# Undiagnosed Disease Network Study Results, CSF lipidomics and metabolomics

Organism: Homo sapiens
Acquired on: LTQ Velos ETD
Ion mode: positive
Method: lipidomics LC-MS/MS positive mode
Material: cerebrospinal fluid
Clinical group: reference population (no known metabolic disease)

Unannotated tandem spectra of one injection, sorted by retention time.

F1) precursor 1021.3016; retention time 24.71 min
+++ over 20%: m/z 429.738,663.837,664.896,720.845,902.915,935.202,945.999,960.195,982.465,1013.351
++ 5 to 20%: m/z 310.330,743.498,953.510,961.882,966.361,996.775,1003.598

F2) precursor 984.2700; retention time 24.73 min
+++ over 20%: m/z 147.066,149.045,207.032,221.084,222.085,223.081,225.043,281.051,282.051,283.048,284.049,299.061,341.018,342.018,343.016,344.016,355.069,356.071,357.068,361.029,417.034
++ 5 to 20%: m/z 149.062,151.041,226.041,239.095,268.999,285.011,285.045,300.062,301.057,326.963,359.029,360.028,415.035,416.036,418.033

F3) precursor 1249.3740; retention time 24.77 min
+++ over 20%: m/z 1199.645,1200.278
++ 5 to 20%: m/z 978.229,1127.990,1216.098,1232.062
+ up to 5%: m/z 1198.413

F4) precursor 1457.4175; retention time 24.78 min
+++ over 20%: m/z 355.116,1246.923,1334.994,1408.064,1409.084,1423.202
++ 5 to 20%: m/z 340.955,355.985,357.012,429.046,430.177,445.129,503.074,504.027,505.067,977.907,1232.812,1261.059,1320.974,1334.198,1335.667,1338.618,1351.000,1369.873,1393.081,1406.980,1422.481,1425.383
+ up to 5%: m/z 325.133,369.146,431.056,978.863,1113.313,1144.921,1390.270,1398.348

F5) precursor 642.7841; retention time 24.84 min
+++ over 20%: m/z 642.779
++ 5 to 20%: m/z 267.226
+ up to 5%: m/z 137.127,138.157,151.188,165.193,249.232,268.262

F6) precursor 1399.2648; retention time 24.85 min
+++ over 20%: m/z 1189.090,1263.112,1276.518,1277.171,1293.179,1351.182,1364.915
++ 5 to 20%: m/z 1101.082,1114.923,1175.100,1187.239,1188.116,1262.212,1275.125,1291.879,1312.082,1350.318,1367.113,1399.268
+ up to 5%: m/z 1025.907,1114.104,1202.512,1203.216,1340.470,1365.613,1382.616,1383.401

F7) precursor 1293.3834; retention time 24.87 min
+++ over 20%: m/z 325.018,341.057,355.029,356.073,357.111,371.084,372.014,373.094,429.123,430.076,431.166,445.074,446.137,447.269,503.157,504.174
++ 5 to 20%: m/z 267.013,281.062,281.884,291.995,297.202,299.306,326.076,326.892,342.037,342.925,358.905,519.092,520.234,521.199,594.410,1039.763,1186.127,1205.816,1236.708
+ up to 5%: m/z 872.886

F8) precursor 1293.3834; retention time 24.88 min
+++ over 20%: m/z 341.018,341.995,355.087,356.148,371.168,372.162,429.152,430.132,445.101,446.071
++ 5 to 20%: m/z 266.976,281.046,282.014,324.914,326.092,359.985,503.150,504.089,519.081,520.232,578.138,593.208,1041.853,1205.130,1237.062,1277.222
+ up to 5%: m/z 269.007,342.965,370.164,428.395,502.359,577.051,1117.125,1213.270

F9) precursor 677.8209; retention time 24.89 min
+++ over 20%: m/z 341.308,642.854,659.828,660.910,661.560
++ 5 to 20%: m/z 342.309,659.023
+ up to 5%: m/z 617.581,619.865,641.949,647.777

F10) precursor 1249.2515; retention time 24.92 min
+++ over 20%: m/z 1129.058,1201.254,1216.362,1217.112,1233.102
++ 5 to 20%: m/z 1041.001,1055.138,1128.108,1142.920,1232.268
+ up to 5%: m/z 966.169,967.050,1040.147,1127.153,1200.547

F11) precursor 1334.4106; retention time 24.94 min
+++ over 20%: m/z 1112.970,1247.160
++ 5 to 20%: m/z 429.153,1066.107,1077.938,1158.989,1169.521,1173.035,1250.372,1275.984,1276.784,1277.938,1281.127,1282.154,1302.901,1317.213,1318.129
+ up to 5%: m/z 548.579,816.028,1269.799,1273.564,1279.120,1297.148,1313.384,1319.593

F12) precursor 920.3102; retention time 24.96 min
+++ over 20%: m/z 147.066,149.045,207.033,221.084,225.043,281.051
++ 5 to 20%: m/z 239.095,295.103,299.062,355.070,369.122
+ up to 5%: m/z 209.012,341.018

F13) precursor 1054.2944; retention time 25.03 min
+++ over 20%: m/z 147.065,149.045,207.032,221.084,225.043,266.999,281.051,285.009,299.062,341.018,355.070,359.028,400.983,415.037
++ 5 to 20%: m/z 239.095,286.724,326.966,342.823,344.977,429.089,578.285,707.462,805.347,846.023
+ up to 5%: m/z 197.008,255.989,429.161,552.758,565.395

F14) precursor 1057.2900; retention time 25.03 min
+++ over 20%: m/z 281.059,282.099,283.023,355.053,356.067,357.046,429.058,430.065,431.166,503.146,504.086,505.093,506.167,1040.272
++ 5 to 20%: m/z 250.967,267.037,267.963,269.021,284.095,295.053,299.114,325.076,327.056,341.018,342.058,343.063,358.112,416.078,432.145,578.119,579.251,580.151
+ up to 5%: m/z 265.097,285.065,328.019,414.997

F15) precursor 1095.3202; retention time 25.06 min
+++ over 20%: m/z 1005.674,1059.623,1062.417,1077.441,1078.507
++ 5 to 20%: m/z 725.833,1049.513,1068.881,1081.714

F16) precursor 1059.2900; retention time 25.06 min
+++ over 20%: m/z 281.028,282.024,283.016,343.009,355.050,356.070,357.071,358.045,358.984,429.114,430.090,431.080,432.114,505.096,506.074,1042.223
++ 5 to 20%: m/z 265.034,267.103,268.071,269.053,284.013,285.085,301.014,327.046,341.014,342.146,344.026,345.089,360.083,433.077,503.116,504.164,507.152,508.193,579.177,1040.986

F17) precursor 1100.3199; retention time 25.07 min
+++ over 20%: m/z 599.226,718.581,732.256,916.992,917.780,1040.559,1041.543,1056.611,1065.287,1070.787,1072.485,1074.948,1082.472,1087.768
++ 5 to 20%: m/z 355.040,1011.812,1047.497,1051.245,1075.623

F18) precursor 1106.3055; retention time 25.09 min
+++ over 20%: m/z 694.691,762.718,1060.705,1067.694,1074.812,1075.872,1077.049,1088.764,1089.552,1099.635
++ 5 to 20%: m/z 465.515,757.810,761.860,994.439,1059.810,1080.685,1082.720,1084.499,1090.422,1094.446

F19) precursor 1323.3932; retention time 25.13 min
+++ over 20%: m/z 237.079
++ 5 to 20%: m/z 207.068,223.063,238.080,239.076
+ up to 5%: m/z 163.060,207.031,221.084,281.052,311.099

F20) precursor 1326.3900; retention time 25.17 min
+++ over 20%: m/z 237.079,238.080,239.076
++ 5 to 20%: m/z 163.061,207.068,223.064,281.050
+ up to 5%: m/z 123.970,192.063,225.045,236.244,240.076,265.238,283.974,429.258,523.495,679.458,764.314,935.560,1001.916,1102.294,1189.512,1213.284

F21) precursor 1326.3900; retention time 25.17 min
+++ over 20%: m/z 1276.437,1277.310
+ up to 5%: m/z 1053.320,1054.580,1055.388,1275.383

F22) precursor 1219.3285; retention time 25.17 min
+++ over 20%: m/z 237.079,238.079
++ 5 to 20%: m/z 207.068,223.063,239.076,341.022,397.831
+ up to 5%: m/z 97.061,118.974,133.946,162.141,172.986,174.787,252.186,277.315,896.934,945.674,951.823,1068.110

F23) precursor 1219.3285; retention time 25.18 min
+++ over 20%: m/z 280.994,311.159,312.948,355.108,371.088,385.108,386.034,429.170,430.074,459.154,1160.040,1187.342,1188.411
++ 5 to 20%: m/z 267.063,282.192,312.168,325.040,341.041,342.050,357.106,372.216,373.150,415.153,445.337,446.148,461.087,504.094,534.194,607.215,681.377,1132.785,1160.641,1161.829,1179.121,1185.560,1200.750

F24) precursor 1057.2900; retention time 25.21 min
+++ over 20%: m/z 281.047,282.083,355.151,356.094,357.116,358.073,429.172,430.123,431.172,504.135,505.071,1040.237
++ 5 to 20%: m/z 251.016,267.042,268.047,268.997,283.092,284.069,300.009,327.078,341.075,342.072,343.072,415.137,432.070,503.133,506.239,727.799,805.487,997.778,1024.162
+ up to 5%: m/z 285.982,287.017,299.003,372.138,580.081

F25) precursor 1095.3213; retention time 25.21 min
+++ over 20%: m/z 728.024,912.109,914.811,962.526,1036.517,1042.891,1060.031,1064.433,1065.528,1074.901,1075.962,1077.065,1077.966,1079.022
++ 5 to 20%: m/z 728.634,1056.840,1066.483

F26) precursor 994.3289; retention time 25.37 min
+++ over 20%: m/z 147.066,149.045,207.033,221.084,225.043,281.051
++ 5 to 20%: m/z 209.012,239.095,295.103,299.062,355.070,369.122
+ up to 5%: m/z 341.018

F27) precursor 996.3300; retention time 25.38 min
+++ over 20%: m/z 147.066,149.045,207.032,221.084,222.085,225.043,281.051
++ 5 to 20%: m/z 208.033,209.028,223.081,226.043,227.039,239.095,282.051,283.048,295.103,299.062,300.062,355.070
+ up to 5%: m/z 150.044,151.042,240.095,266.999,296.103,297.100,301.058,341.018

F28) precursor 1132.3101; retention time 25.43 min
+++ over 20%: m/z 281.048,282.986,341.045,343.019,355.028,356.046,357.026,358.094,429.046,430.048,431.034,432.032,433.136,505.184,1115.166
++ 5 to 20%: m/z 267.023,268.057,269.049,281.961,284.008,285.021,298.860,325.128,326.119,327.026,342.073,344.054,359.028,503.131,504.177,506.045,507.112,1099.016,1114.476
+ up to 5%: m/z 344.953,580.175

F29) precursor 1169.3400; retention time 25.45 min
+++ over 20%: m/z 801.199,987.805,1036.962,1113.859,1118.524,1120.572,1144.595,1145.465,1153.713,1163.438
++ 5 to 20%: m/z 1138.695

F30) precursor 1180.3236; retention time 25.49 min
+++ over 20%: m/z 625.237,820.764,939.368,1049.570,1123.507,1134.947,1146.810,1162.704,1163.847
++ 5 to 20%: m/z 601.517,819.494,910.341,923.819,1122.760,1133.678,1135.838,1141.392,1161.633

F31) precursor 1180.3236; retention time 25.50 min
+++ over 20%: m/z 357.072,432.146,800.728,801.589,816.664,845.272,938.210,983.024,990.535,1048.823,1120.721,1121.776,1127.610,1141.049,1143.682,1151.118,1161.665,1162.802,1172.442
++ 5 to 20%: m/z 835.830,898.342,1128.434,1139.521,1145.526,1146.940

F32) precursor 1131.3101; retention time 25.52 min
+++ over 20%: m/z 281.012,340.955,342.002,342.950,355.058,356.042,357.051,358.084,429.043,430.058,431.077,432.112,504.083,505.068,1114.231
++ 5 to 20%: m/z 250.991,267.005,269.081,282.079,283.075,295.164,299.086,324.987,326.043,327.034,328.093,344.113,503.146,506.186,578.131,580.085,1112.924
+ up to 5%: m/z 265.149,268.077,284.093,369.190

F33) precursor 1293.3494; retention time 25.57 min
+++ over 20%: m/z 280.968,311.111,340.967,354.980,356.076,371.210,385.077,429.044,430.133,431.066,459.177,503.096,505.082,607.250,757.214,904.265,1041.867,1042.756,1205.982,1236.461,1261.335,1275.724
++ 5 to 20%: m/z 357.204,359.062,387.069,519.047,608.198,682.445,683.124,830.527,1117.639,1188.984,1203.169,1206.906,1276.708,1285.115

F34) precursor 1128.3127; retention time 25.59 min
+++ over 20%: m/z 281.002,340.987,355.007,356.133,429.016,430.022,503.001,504.181,1112.257
++ 5 to 20%: m/z 248.982,250.969,266.217,267.047,282.131,295.145,299.196,324.964,325.946,341.983,369.032,415.052,1074.776,1110.776,1111.562
+ up to 5%: m/z 267.932,345.020,359.066,360.109,370.090,416.013,873.652,1093.659,1096.319

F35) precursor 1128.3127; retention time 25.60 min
+++ over 20%: m/z 281.004,340.946,354.997,429.022,503.061
++ 5 to 20%: m/z 266.949,324.989,577.023,1111.102
+ up to 5%: m/z 265.051,299.041,359.005,414.927,1109.759

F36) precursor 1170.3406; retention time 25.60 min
+++ over 20%: m/z 919.616,1055.013,1112.140,1113.056,1113.818,1114.795,1115.830,1118.717,1125.515,1130.969,1135.725,1138.932,1152.888,1153.766,1168.557
++ 5 to 20%: m/z 937.508,1023.679,1080.904,1103.247,1121.809,1127.580,1142.541,1160.403

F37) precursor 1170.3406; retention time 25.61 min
+++ over 20%: m/z 579.341,827.006,1001.012,1056.677,1111.938,1128.729,1129.683,1131.774,1136.617,1148.729,1150.037,1152.821
++ 5 to 20%: m/z 561.375,824.599,1058.675,1110.916,1113.850,1126.396,1127.470,1138.901,1140.600,1151.861

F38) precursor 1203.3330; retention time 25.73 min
+++ over 20%: m/z 147.065,149.045,207.032,221.084,225.043,266.999,281.051,282.051,285.010,299.061,341.017,342.017,355.069,359.029
++ 5 to 20%: m/z 222.084,223.081,226.044,239.093,283.049,301.056,326.965,343.015,344.977,356.071,357.069,360.029,361.024,400.985,401.988,402.986,415.035,416.036,417.035,429.085,431.088,771.599

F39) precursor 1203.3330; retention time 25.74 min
+++ over 20%: m/z 147.065,149.045,207.032,221.084,222.085,225.043,239.094,267.000,281.051,282.051,285.010,299.062,341.017,342.018,355.070,356.069,359.029,400.984,415.034
++ 5 to 20%: m/z 226.041,300.061,311.983,326.967,327.964,344.977,360.027,401.983,416.039,419.002,429.086,475.005,658.264,865.742,1008.161,1086.850,1089.728

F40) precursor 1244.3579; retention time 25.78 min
+++ over 20%: m/z 503.291,1207.670,1208.881,1209.909,1212.440,1219.759,1227.850
